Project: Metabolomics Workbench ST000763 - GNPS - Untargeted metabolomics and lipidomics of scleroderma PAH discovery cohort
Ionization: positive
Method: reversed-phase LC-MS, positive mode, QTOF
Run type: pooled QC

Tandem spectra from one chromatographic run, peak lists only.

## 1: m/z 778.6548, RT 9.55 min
top at m/z 743.6205.
high at m/z 473.3277.
mid at m/z 193.0163	221.0476	461.2953	481.4266	505.4263	507.4418	519.4389	535.4758	561.4874	575.4992	725.6148	761.6318.

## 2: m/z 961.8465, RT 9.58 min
top at m/z 961.8445.
high at m/z 650.5226.
mid at m/z 88.1129	648.5019	649.5148	652.5416	926.7932	944.7453	944.7988.
low at m/z 626.5134	651.5324	821.6531	901.7570	926.7252.

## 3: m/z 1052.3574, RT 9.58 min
top at m/z 1052.3519.
mid at m/z 88.1134.
low at m/z 88.0753	89.1148	821.6345.

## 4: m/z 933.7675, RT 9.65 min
top at m/z 933.7748.
mid at m/z 848.6808.
low at m/z 59.0631	898.6779	930.7562.

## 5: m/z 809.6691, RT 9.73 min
top at m/z 809.6605.
low at m/z 59.0626	184.0731	493.4238	506.3011	521.4526	567.4376	581.4496	626.5157	750.5097	750.5662	750.5980	758.5796.

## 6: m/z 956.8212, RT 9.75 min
top at m/z 874.6959.
mid at m/z 611.4919	635.5176	637.4979	798.6452	798.6730	871.7088	873.6823	898.6957.
low at m/z 610.4896	849.5283	898.7312	924.7833	947.7098.

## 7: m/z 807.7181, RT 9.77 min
top at m/z 807.7185.
mid at m/z 59.0631	184.0734	797.6697.
low at m/z 185.0767	507.4414	510.4508	576.5030	577.5099	605.5352	624.4922	624.5776	747.4949	748.4921.

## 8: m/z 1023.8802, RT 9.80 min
top at m/z 1023.8785.
mid at m/z 184.0732	1005.8897.
low at m/z 605.6043	739.6282	741.6328	767.6485	769.6493	797.6588	823.7026	873.6873	900.7080	963.7007	1005.8521.

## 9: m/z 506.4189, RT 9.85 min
top at m/z 116.1434.
mid at m/z 88.1124.

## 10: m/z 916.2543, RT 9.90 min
top at m/z 604.5388.
high at m/z 603.5354.
mid at m/z 88.1135	355.0701	371.1029	601.5219	602.5197	605.5400	898.7573	916.2669.
low at m/z 281.0490	445.1199	616.5042	899.7728.

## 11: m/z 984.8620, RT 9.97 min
top at m/z 902.7289.
mid at m/z 88.1118	899.7071	926.7351.
low at m/z 102.1284	901.7312.

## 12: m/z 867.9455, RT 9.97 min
top at m/z 88.1139	116.1432.
high at m/z 89.1164	579.5254	580.5276.
mid at m/z 117.1459	563.7842	578.5117	578.5319	580.5579	594.5259	607.5517	608.5443	850.7300.

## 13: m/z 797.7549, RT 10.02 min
top at m/z 497.4468	522.4585	523.4625	524.4680.
high at m/z 496.4413	498.4500	550.4907	551.4940	552.4977	579.5253	580.5282.
mid at m/z 525.4761	526.4822	578.5227.

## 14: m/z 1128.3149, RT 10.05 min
top at m/z 1128.3116.
mid at m/z 355.0688	429.0860.
low at m/z 207.0307	221.0842	266.9984	281.0504	295.1037	341.0165	369.1230	415.0333	503.1086	577.1262	1111.2860.

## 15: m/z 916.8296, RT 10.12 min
top at m/z 916.8279.
mid at m/z 88.1134	603.5363	605.5512.
low at m/z 88.0766	601.5212	612.6144	617.5069	899.7675.

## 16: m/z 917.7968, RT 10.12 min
top at m/z 88.1133	606.5552.
high at m/z 604.5348	605.5483.
mid at m/z 88.0776	89.1167	264.2700	575.5049	602.5238	603.5327	637.4222	661.4404	900.7695.
low at m/z 325.2067.

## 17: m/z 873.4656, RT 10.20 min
top at m/z 576.5076	577.5203	578.5225	600.5077	856.7484.
high at m/z 573.4885	574.4922	575.5042	599.5040.
mid at m/z 261.2217	339.2901	601.5185	602.5226	838.7390.

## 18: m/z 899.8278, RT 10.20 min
top at m/z 600.5054	601.5178	602.5203	882.7607.
high at m/z 576.5074	599.5024	603.5350	604.5369	626.5223.
mid at m/z 575.5029	597.4880	598.4914	625.5192	864.7513.

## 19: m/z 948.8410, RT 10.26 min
top at m/z 603.5338.
high at m/z 649.5187.
mid at m/z 311.2369	601.5187	625.5184	627.5331	647.5024	651.5331	931.7740.
low at m/z 293.2253	339.2893	675.5356.

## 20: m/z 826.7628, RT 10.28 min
top at m/z 826.7661.
mid at m/z 523.4755	525.4699	526.4830	527.4883	549.4912	550.4893	551.4971	552.4905	553.4999	577.5220	579.5286	581.5303.
low at m/z 555.5175.

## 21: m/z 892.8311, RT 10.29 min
top at m/z 892.8213.
mid at m/z 88.1125.
low at m/z 264.2685	575.3825	575.5005	576.5117	577.5171	579.5325	591.5011	605.5625	827.6380	827.6739	857.6818	857.7195.

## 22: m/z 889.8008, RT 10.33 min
top at m/z 889.7941.
mid at m/z 575.5012	577.5167	601.5170	871.8565	874.7828.
low at m/z 59.0635	573.5031	590.5202	592.5526	603.5356	607.5162	857.7568	872.7685.

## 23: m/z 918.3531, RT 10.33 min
top at m/z 613.8904	918.3503.
mid at m/z 612.8860	614.8982.
low at m/z 611.9095.

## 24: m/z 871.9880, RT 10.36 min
top at m/z 573.4685	574.4880	854.7339.
high at m/z 575.5034	577.5242	597.4849	598.4887	599.4976	600.5095	601.5045.
mid at m/z 550.4929	572.4732	576.5041	600.6116.

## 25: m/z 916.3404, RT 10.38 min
top at m/z 916.3389.
high at m/z 611.8792	612.8859.
mid at m/z 610.8724	613.8907.
low at m/z 614.8948.

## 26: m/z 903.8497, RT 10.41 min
top at m/z 602.5182	603.5252	604.5316	605.5400	606.5443	886.7845.
high at m/z 601.5112.
mid at m/z 578.5200	579.5250	600.5062	607.5560	608.5562	629.5397	630.5453.

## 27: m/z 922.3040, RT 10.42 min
top at m/z 922.2990.
mid at m/z 577.5153	615.9105.
low at m/z 88.1160	575.5084	578.5101	578.5273	599.5153	603.5317	604.5428	606.5421	613.8904	616.8997	903.8062.

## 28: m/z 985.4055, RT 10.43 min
top at m/z 985.3974.
high at m/z 102.1282	590.5294.
mid at m/z 88.1139	100.1100	103.1346	114.0848	281.0482	356.0685	506.1050	523.4594	968.6976.
low at m/z 342.0230	357.0632.

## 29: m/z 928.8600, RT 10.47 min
top at m/z 629.5431	911.8001.
high at m/z 578.5231	579.5262	604.5394	605.5435	627.5306	628.5392	654.5550	655.5568.
mid at m/z 577.5175	603.5339	631.5601	893.7896.

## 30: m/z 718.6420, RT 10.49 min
top at m/z 718.6471.
mid at m/z 184.0742	369.3531	370.3517	371.3552.
low at m/z 81.0719	244.2148	371.3700	396.3783.

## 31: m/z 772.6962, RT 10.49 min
top at m/z 772.6940.
high at m/z 100.1122.
mid at m/z 184.0740	343.1891	344.2033	369.3497	370.3538.
low at m/z 83.0888	343.2020	369.3712.

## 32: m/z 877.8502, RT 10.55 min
top at m/z 577.5171	578.5202	603.5330	604.5369.
high at m/z 575.5032	576.5063	579.5333	580.5365.
mid at m/z 606.5517	860.7780.
low at m/z 265.2528	313.2739	605.5500	875.0001.

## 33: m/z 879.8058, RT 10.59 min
top at m/z 879.8083.
mid at m/z 577.5098	578.5192	579.5240	580.5305	604.5370	605.5403	606.5423.
low at m/z 550.4898	576.5048	581.5392	582.5436	607.5645	608.5644.

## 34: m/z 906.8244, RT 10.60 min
top at m/z 906.8289.
mid at m/z 604.5326	605.5392	606.5452	607.5493	608.5571	609.5649.
low at m/z 576.5009	577.5120	602.5197	603.5245	632.5654	633.5736	889.8038.

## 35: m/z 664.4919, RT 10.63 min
top at m/z 369.3496.
mid at m/z 233.2257	496.2689	552.3244	608.3854	629.5296.
low at m/z 147.1185	203.1780	243.2094	367.3370	377.2592	495.2800	577.4179	629.5536.

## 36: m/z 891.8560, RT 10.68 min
top at m/z 592.5364.
high at m/z 578.5209	590.5208	591.5333	594.5521	603.5334	604.5373	618.5525.
mid at m/z 577.5180	589.5167	593.5472	606.5528	617.5491	874.7880.

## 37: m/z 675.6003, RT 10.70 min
top at m/z 675.6071.
mid at m/z 369.3539	441.3733	640.6324.
low at m/z 161.1294	163.1512	184.0717	305.2407	345.2760	387.3087	387.3305	527.3297	546.3090	549.4640.

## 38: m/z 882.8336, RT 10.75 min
top at m/z 882.8318.
mid at m/z 552.5060	553.5074	579.5316	580.5292	581.5369	582.5452	583.5504	607.5609	608.5612	609.5732.
low at m/z 577.5198	605.5535	606.5490.

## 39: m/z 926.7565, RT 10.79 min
top at m/z 603.5358	605.5471	627.5299.
high at m/z 625.5112	909.7850.
mid at m/z 287.2331	575.5133	577.5234	601.5181	607.5416	607.5790	631.5628	904.8222	909.8186.

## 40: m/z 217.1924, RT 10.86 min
top at m/z 98.9778	158.0134.
mid at m/z 115.9661	135.1158	217.1943.

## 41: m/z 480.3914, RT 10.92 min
top at m/z 88.1126	480.3901.
high at m/z 89.1169	339.2908.
mid at m/z 116.1451	149.0376	372.9745.
low at m/z 88.0905	102.1328.

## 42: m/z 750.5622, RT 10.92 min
top at m/z 750.5604.
mid at m/z 88.1130.
low at m/z 322.2183	369.3421	370.3442.

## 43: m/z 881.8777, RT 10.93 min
top at m/z 579.5339	580.5375	608.5690.
high at m/z 607.5663.
mid at m/z 552.5058.
low at m/z 551.5044	594.5533.

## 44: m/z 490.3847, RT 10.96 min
top at m/z 100.1138	490.3889.
mid at m/z 88.1133	370.3507	370.3643.
low at m/z 83.0854	102.1311	149.0219.

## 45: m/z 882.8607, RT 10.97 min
top at m/z 580.5383	581.5417	609.5728.
high at m/z 608.5692.
mid at m/z 552.5042	553.5041	579.5352	607.5631.
low at m/z 496.4487	497.4474	523.4772	600.4951	626.5284	637.6074.

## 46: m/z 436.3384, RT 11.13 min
top at m/z 436.3372.
high at m/z 88.1116	149.0205	353.1992	391.2965.
mid at m/z 279.1567	391.2734	419.3042.
low at m/z 84.0858.

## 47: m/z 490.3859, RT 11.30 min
top at m/z 490.3871.
high at m/z 100.1132.
mid at m/z 83.0892	88.1135.
low at m/z 55.0574	149.0193	318.0976	370.1304	391.2845	430.1048	430.2746	473.1822	473.2989	473.3511.

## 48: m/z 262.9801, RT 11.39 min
top at m/z 262.9811.
high at m/z 104.9934.
mid at m/z 101.9499	142.9798	143.0545	161.9969	203.0706	203.1150.
low at m/z 82.9971	101.0087	142.0345	180.9817	202.9620	204.8579.

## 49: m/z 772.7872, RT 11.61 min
top at m/z 755.7628	772.7896.
high at m/z 475.5234.
mid at m/z 492.5558.
low at m/z 97.1019	111.1178	125.1330	184.0725	279.2330	298.2751	517.4978	545.5209	571.6187	643.6358.

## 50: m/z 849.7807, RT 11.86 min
top at m/z 849.7740.
high at m/z 576.5074.
mid at m/z 549.4881	550.4915	552.5049	575.5023	578.5212.
low at m/z 184.0720	551.5052	577.5178	603.5375	604.5395	762.6004	790.6168.

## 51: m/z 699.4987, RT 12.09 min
top at m/z 699.4893.
mid at m/z 579.5350	601.5161.
low at m/z 120.9674	639.1568.

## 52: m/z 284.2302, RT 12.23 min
top at m/z 88.1130	284.2333.
mid at m/z 84.0821	114.9626	159.1474	163.9678	179.9942	199.1802	201.1591	224.1364	225.1234	239.1501	242.1497	267.1383.

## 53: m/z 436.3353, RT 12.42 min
top at m/z 149.0228	391.2845.
mid at m/z 88.1133	167.0337	271.9756	279.1617	353.1881	353.2177	419.3230.
low at m/z 71.0852	102.1280	113.1339	263.0521	297.9224.

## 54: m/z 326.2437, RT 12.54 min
top at m/z 88.1132	326.2407.
mid at m/z 107.9668	181.0144	183.1014	225.1240	239.1434	242.1888	265.9587	265.9922	266.1563	284.1969	309.1920	309.2259.

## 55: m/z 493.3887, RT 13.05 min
top at m/z 102.1283.
high at m/z 103.1315.
mid at m/z 363.1688	364.1722	420.2344	476.3007.
low at m/z 88.1109	412.0989	433.1392	476.1901.

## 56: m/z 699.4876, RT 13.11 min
top at m/z 699.4939.
high at m/z 601.5162.
mid at m/z 579.5340.
low at m/z 120.9654	639.1570.

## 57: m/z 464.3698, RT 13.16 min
top at m/z 74.0978	464.3730.
low at m/z 88.1126	343.0113	429.0793	431.0837	447.1100	447.1295.

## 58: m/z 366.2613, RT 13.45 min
top at m/z 88.1131	279.0933.
mid at m/z 201.0456	366.2641.
low at m/z 223.1075	282.1820	331.2549.

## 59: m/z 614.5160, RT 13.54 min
top at m/z 614.5087.
mid at m/z 100.1126	281.0146	563.3449	579.3745	597.3849	597.4523.
low at m/z 252.9815	266.9985	295.0310	309.0425	521.2589	549.3329	579.5387.

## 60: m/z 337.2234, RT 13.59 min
top at m/z 337.2246.
mid at m/z 59.0629	84.0828	104.9920	186.9936	216.9488	236.1411	254.1488	254.9823	268.9979	279.0928.
low at m/z 194.0921	276.9501	277.9523.
